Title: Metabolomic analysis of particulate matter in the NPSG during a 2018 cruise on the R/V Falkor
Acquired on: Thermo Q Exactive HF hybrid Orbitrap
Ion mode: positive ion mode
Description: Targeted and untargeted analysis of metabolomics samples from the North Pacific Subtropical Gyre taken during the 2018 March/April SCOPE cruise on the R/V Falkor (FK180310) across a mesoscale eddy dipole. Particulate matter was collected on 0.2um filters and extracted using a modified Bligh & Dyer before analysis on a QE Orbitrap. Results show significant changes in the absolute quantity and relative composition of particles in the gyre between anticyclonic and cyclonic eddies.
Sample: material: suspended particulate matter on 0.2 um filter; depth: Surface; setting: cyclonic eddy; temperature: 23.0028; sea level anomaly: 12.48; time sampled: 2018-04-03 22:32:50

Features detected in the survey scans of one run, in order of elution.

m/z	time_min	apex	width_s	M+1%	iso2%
218.102	3.88	6.0e4	11	-	-
159.117	3.90	7.2e4	322	-	-
309.169	3.90	6.3e4	7	-	-
274.129	3.90	5.8e4	13	-	-
354.051	3.90	5.7e4	13	-	-
115.123	3.90	5.2e4	17	-	-
271.190	3.91	6.9e4	200	-	-
343.212	3.91	6.2e4	5	-	-
165.062	3.91	6.0e4	19	-	-
230.059	3.91	5.4e4	5	-	-
358.222	3.93	6.0e4	19	-	-
188.092	3.93	4.9e4	7	-	-
336.326	3.94	7.8e4	177	-	-
232.118	3.96	6.7e4	106	-	-
198.113	3.96	5.8e4	67	-	-
269.175	3.97	1.1e5	451	-	-
310.310	3.97	7.0e4	27	-	-
199.041	3.97	6.1e4	6	-	-
129.066	3.97	5.6e4	17	-	-
198.080	3.99	1.4e5	14	-	-
325.164	3.99	6.5e4	134	-	-
107.050	3.99	5.7e4	13	-	-
382.208	3.99	5.2e4	5	-	-
257.139	4.00	1.7e5	477	-	-
311.148	4.00	5.6e4	17	-	-
140.079	4.00	5.4e4	67	-	-
90.056	4.00	5.3e4	9	-	-
313.001	4.00	5.0e4	8	-	-
142.086	4.02	4.8e4	14	-	-
279.159	4.04	6.0e4	9	-	-
197.081	4.04	4.9e4	11	-	-
307.194	4.04	4.8e4	13	-	-
128.107	4.04	4.7e4	15	-	-
114.067	4.05	2.7e5	16	-	-
166.072	4.05	8.9e4	44	-	-
214.108	4.05	6.1e4	9	-	-
241.004	4.05	5.9e4	11	-	-
140.107	4.05	5.2e4	28	-	-
240.142	4.05	5.1e4	14	-	-
237.160	4.05	4.4e4	8	-	-
273.095	4.07	8.1e4	40	-	-
339.180	4.07	6.2e4	11	-	-
237.185	4.07	5.0e4	10	-	-
87.056	4.07	4.4e4	10	-	-
126.041	4.07	4.4e4	10	-	-
96.089	4.08	7.5e4	117	-	-
343.212	4.08	4.8e4	12	-	-
134.090	4.13	1.2e5	22	-	-
224.096	4.13	5.9e4	11	-	-
321.211	4.13	5.5e4	19	-	-
323.187	4.13	5.3e4	15	-	-
278.212	4.13	5.0e4	9	-	-
359.207	4.13	5.0e4	5	-	-
230.175	4.14	5.3e4	13	-	-
218.103	4.14	5.2e4	9	-	-
133.084	4.16	7.8e4	19	-	-
135.097	4.16	7.6e4	15	-	-
180.096	4.16	6.8e4	13	-	-
221.154	4.16	6.4e4	47	-	-
168.088	4.17	1.7e5	19	-	-
182.109	4.17	6.4e4	17	-	-
85.077	4.17	6.3e4	14	-	-
236.149	4.17	5.9e4	10	-	-
234.077	4.17	5.5e4	8	-	-
339.180	4.17	4.4e4	6	-	-
101.071	4.19	6.9e4	14	-	-
466.265	4.19	4.6e4	9	-	-
110.105	4.23	5.4e4	23	-	-
158.118	4.28	1.7e5	33	-	-
358.222	4.28	5.7e4	11	-	-
153.102	4.30	6.5e4	119	-	-
90.056	4.30	5.6e4	23	-	-
126.066	4.31	2.4e5	35	-	-
310.310	4.31	6.1e4	21	-	-
137.133	4.31	5.9e4	37	-	-
195.027	4.31	5.6e4	11	-	-
140.143	4.31	5.5e4	26	-	-
307.195	4.31	5.5e4	41	-	-
107.050	4.31	4.8e4	22	-	-
146.118	4.33	8.3e4	22	-	-
406.207	4.33	5.6e4	23	-	-
143.067	4.33	5.5e4	26	-	-
278.212	4.33	5.3e4	11	-	-
103.055	4.34	6.1e4	14	-	-
90.092	4.34	6.1e4	16	-	-
214.107	4.34	5.5e4	9	-	-
126.041	4.34	5.1e4	17	-	-
165.062	4.36	6.5e4	38	-	-
184.097	4.36	6.4e4	11	-	-
362.181	4.36	6.4e4	68	-	-
268.155	4.36	6.3e4	16	-	-
394.208	4.36	5.9e4	33	-	-
410.275	4.36	4.8e4	27	-	-
197.081	4.36	4.7e4	13	-	-
215.106	4.37	9.0e4	12	-	-
273.170	4.37	8.0e4	330	-	-
354.051	4.37	5.9e4	39	-	-
220.154	4.37	5.2e4	54	-	-
313.044	4.37	5.1e4	12	-	-
339.180	4.37	5.0e4	5	-	-
362.254	4.39	5.5e4	21	-	-
106.066	4.39	5.2e4	29	-	-
230.175	4.40	5.0e4	11	-	-
174.137	4.42	1.3e5	19	-	-
127.112	4.42	7.4e4	111	-	-
223.097	4.42	6.3e4	43	-	-
149.060	4.42	6.0e4	33	-	-
218.102	4.42	5.9e4	8	-	-
199.112	4.42	5.5e4	13	-	-
365.237	4.42	5.2e4	32	-	-
84.056	4.42	4.8e4	9	-	-
379.216	4.42	4.7e4	12	-	-
128.131	4.43	8.1e4	17	-	-
244.191	4.43	6.0e4	13	-	-
85.077	4.46	4.7e4	7	-	-
197.009	4.48	6.0e4	39	-	-
494.296	4.48	5.6e4	12	-	-
243.207	4.48	5.5e4	7	-	-
101.071	4.48	5.1e4	9	-	-
281.175	4.49	7.0e4	82	-	-
140.082	4.49	6.7e4	79	-	-
230.060	4.49	6.2e4	29	-	-
358.222	4.49	5.9e4	15	-	-
258.170	4.49	5.3e4	28	-	-
288.217	4.49	5.3e4	12	-	-
196.004	4.49	5.2e4	8	-	-
151.087	4.51	1.6e5	497	-	-
319.195	4.51	6.4e4	58	-	-
363.221	4.51	5.9e4	51	-	-
235.132	4.51	5.0e4	20	-	-
193.086	4.51	4.7e4	8	-	-
124.038	4.51	4.5e4	10	-	-
321.211	4.52	5.9e4	34	-	-
466.265	4.52	5.4e4	22	-	-
478.301	4.52	5.0e4	11	-	-
313.001	4.54	4.6e4	16	-	-
192.123	4.57	2.7e5	24	-	-
141.054	4.57	6.3e4	44	-	-
167.093	4.62	4.5e4	16	-	-
84.045	4.63	4.5e4	18	-	-
277.199	4.63	4.4e4	11	-	-
137.133	4.65	6.3e4	30	-	-
235.132	4.65	5.8e4	5	-	-
285.145	4.66	1.3e5	24	-	-
251.128	4.66	1.0e5	470	-	-
382.208	4.66	5.8e4	13	-	-
236.149	4.66	5.6e4	22	-	-
147.984	4.66	5.5e4	53	-	-
452.249	4.66	5.4e4	22	-	-
117.103	4.66	5.2e4	7	-	-
297.132	4.66	4.9e4	6	-	-
157.122	4.66	4.5e4	16	-	-
113.071	4.68	4.8e4	10	-	-
110.069	4.68	4.4e4	13	-	-
177.091	4.72	9.3e4	475	-	-
187.144	4.74	6.3e4	85	-	-
155.082	4.74	5.4e4	15	-	-
98.069	4.75	1.0e5	423	-	-
232.118	4.75	7.7e4	97	-	-
230.175	4.75	5.8e4	4	-	-
362.254	4.75	5.0e4	18	-	-
188.092	4.77	7.5e4	49	-	-
358.222	4.77	6.5e4	19	-	-
244.118	4.77	5.8e4	11	-	-
420.223	4.77	5.6e4	27	-	-
396.037	4.77	5.6e4	18	-	-
278.212	4.77	4.5e4	18	-	-
256.264	4.77	4.4e4	12	-	-
196.108	4.78	2.4e5	27	-	-
159.028	4.78	1.5e5	19	-	-
204.079	4.78	1.3e5	20	-	-
198.099	4.78	8.6e4	19	-	-
268.155	4.78	6.5e4	9	-	-
182.104	4.78	6.4e4	17	-	-
110.105	4.78	5.9e4	49	-	-
85.029	4.78	5.3e4	16	-	-
374.254	4.78	5.1e4	14	-	-
237.185	4.78	4.7e4	6	-	-
163.033	4.78	4.2e4	8	-	-
143.067	4.80	4.9e4	17	-	-
172.116	4.80	4.7e4	9	-	-
323.188	4.80	4.6e4	12	-	-
166.071	4.80	4.4e4	5	-	-
311.148	4.80	4.2e4	7	-	-
232.191	4.81	6.5e4	72	-	-
138.049	4.83	1.7e5	19	-	-
394.208	4.83	5.2e4	5	-	-
359.207	4.83	4.8e4	13	-	-
142.055	4.87	4.1e4	7	-	-
265.143	4.89	6.3e4	23	-	-
120.973	4.89	5.7e4	22	-	-
150.078	4.91	1.7e5	17	-	-
199.042	4.91	5.8e4	41	-	-
339.180	4.91	4.6e4	8	-	-
149.060	4.92	7.4e4	41	-	-
227.092	4.92	6.8e4	70	-	-
329.196	4.92	6.7e4	118	-	-
341.158	4.92	6.6e4	7	-	-
310.310	4.92	6.4e4	31	-	-
379.216	4.92	6.0e4	32	-	-
